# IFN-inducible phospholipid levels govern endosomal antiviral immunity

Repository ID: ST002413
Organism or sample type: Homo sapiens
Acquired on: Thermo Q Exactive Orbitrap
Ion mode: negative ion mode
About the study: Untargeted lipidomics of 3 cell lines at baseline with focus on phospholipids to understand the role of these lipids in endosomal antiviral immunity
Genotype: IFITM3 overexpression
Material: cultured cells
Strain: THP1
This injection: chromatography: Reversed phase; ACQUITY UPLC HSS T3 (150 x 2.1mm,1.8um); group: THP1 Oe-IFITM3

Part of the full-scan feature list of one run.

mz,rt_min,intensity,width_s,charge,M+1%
298.2481,10.64,7.4e3,17,-,-
904.5686,10.66,6.0e4,7,-,-
835.5535,10.66,3.2e4,7,1,63
895.5385,10.66,3.0e4,18,-,-
573.4186,10.66,1.8e4,10,-,-
172.9577,10.66,1.5e4,73,-,-
396.1476,10.68,7.7e4,74,-,-
543.3614,10.68,6.9e4,8,1,35
379.1574,10.68,6.6e4,173,-,-
519.3500,10.68,5.4e4,7,-,-
393.2856,10.68,1.5e4,24,-,-
788.5481,10.68,1.2e4,18,-,-
793.5459,10.68,9.2e3,13,-,-
823.5536,10.71,9.6e4,13,1,56
517.3707,10.71,4.7e4,8,-,-
424.1791,10.71,4.7e4,81,1,29
866.5592,10.71,3.0e4,24,-,-
205.9621,10.71,1.7e4,28,-,-
820.6456,10.71,1.3e4,25,-,-
262.9772,10.71,1.3e4,61,-,-
411.1669,10.71,1.3e4,60,-,-
213.0156,10.71,1.1e4,155,-,-
694.6384,10.71,1.1e4,20,-,-
420.3249,10.71,1.0e4,13,-,-
1479.9897,10.71,9.9e3,22,-,-
257.9258,10.71,9.4e3,21,-,-
942.5001,10.73,1.3e5,6,-,-
939.5262,10.73,1.3e5,6,1,51
925.5099,10.73,9.5e4,6,1,53
915.4822,10.73,4.1e4,6,-,-
578.2155,10.73,3.7e4,109,-,-
757.5038,10.73,2.5e4,6,-,-
405.3053,10.73,1.9e4,123,-,-
408.1919,10.73,1.4e4,46,-,-
191.8580,10.73,1.1e4,14,-,-
189.0168,10.73,1.0e4,25,-,-
599.2525,10.73,9.3e3,13,-,-
255.2478,10.73,7.8e3,14,-,-
818.5596,10.75,7.3e4,13,1,46
759.5215,10.75,6.0e4,8,1,45
832.5744,10.75,4.4e4,10,1,27
752.4894,10.75,2.9e4,10,1,38
711.6286,10.75,2.1e4,32,1,53
788.5116,10.75,1.9e4,7,-,-
353.2172,10.75,1.6e4,38,-,-
1265.9868,10.75,1.3e4,68,-,-
877.5507,10.75,9.0e3,8,-,-
786.5361,10.78,1.7e4,22,-,-
825.5578,10.78,1.5e4,11,-,-
869.5828,10.78,1.3e4,13,-,-
814.5290,10.78,1.1e4,21,-,-
799.5526,10.80,1.4e5,10,1,53
475.3236,10.80,3.0e4,17,-,-
994.5327,10.80,2.6e4,7,-,-
991.5573,10.80,2.1e4,8,-,-
892.4843,10.80,2.1e4,8,1,53
763.5157,10.80,1.9e4,8,-,-
977.5414,10.80,1.7e4,8,-,-
896.5406,10.80,1.6e4,15,-,-
915.5249,10.82,8.1e4,7,1,60
693.4762,10.82,7.3e4,6,-,-
918.4996,10.82,6.8e4,7,1,51
901.5102,10.82,5.9e4,10,1,63
407.1888,10.82,5.8e4,173,-,-
217.8785,10.82,4.1e4,61,-,-
844.5759,10.82,3.3e4,15,1,55
778.5060,10.82,3.2e4,11,1,55
769.5064,10.85,4.7e4,4,-,-
806.5613,10.85,3.2e4,7,-,-
710.4789,10.85,2.5e4,10,-,-
785.5374,10.85,2.0e4,11,-,-
845.5221,10.87,6.5e4,7,1,65
199.1341,10.87,3.5e4,705,-,-
792.5432,10.87,2.4e4,22,-,-
730.5054,10.87,1.5e4,11,-,-
560.3125,10.87,1.4e4,35,-,-
941.4955,10.89,1.5e5,7,-,-
983.4628,10.89,1.2e5,6,1,51
297.2808,10.89,1.1e5,6,-,-
1000.4788,10.89,9.5e4,6,1,55
1033.5282,10.89,7.6e4,7,1,55
943.4985,10.89,6.9e4,11,-,-
981.5149,10.89,5.6e4,7,1,62
967.4988,10.89,5.5e4,6,-,-
544.2818,10.89,4.9e4,47,1,50
220.8864,10.89,4.7e4,6,-,-
999.4795,10.89,4.3e4,6,-,-
1047.5447,10.89,3.9e4,7,-,-
1050.5175,10.89,3.8e4,7,1,44
1195.7138,10.89,3.8e4,7,1,82
1019.5132,10.89,3.4e4,8,1,69
1209.7303,10.89,3.0e4,6,1,91
1223.7454,10.89,2.5e4,6,-,-
1036.4982,10.89,2.4e4,6,-,-
1181.6980,10.89,1.9e4,6,-,-
404.1060,10.89,1.8e4,39,-,-
1379.9961,10.89,1.8e4,127,-,-
957.4683,10.89,1.8e4,6,-,-
524.0953,10.89,1.2e4,17,-,-
202.9397,10.89,1.2e4,46,-,-
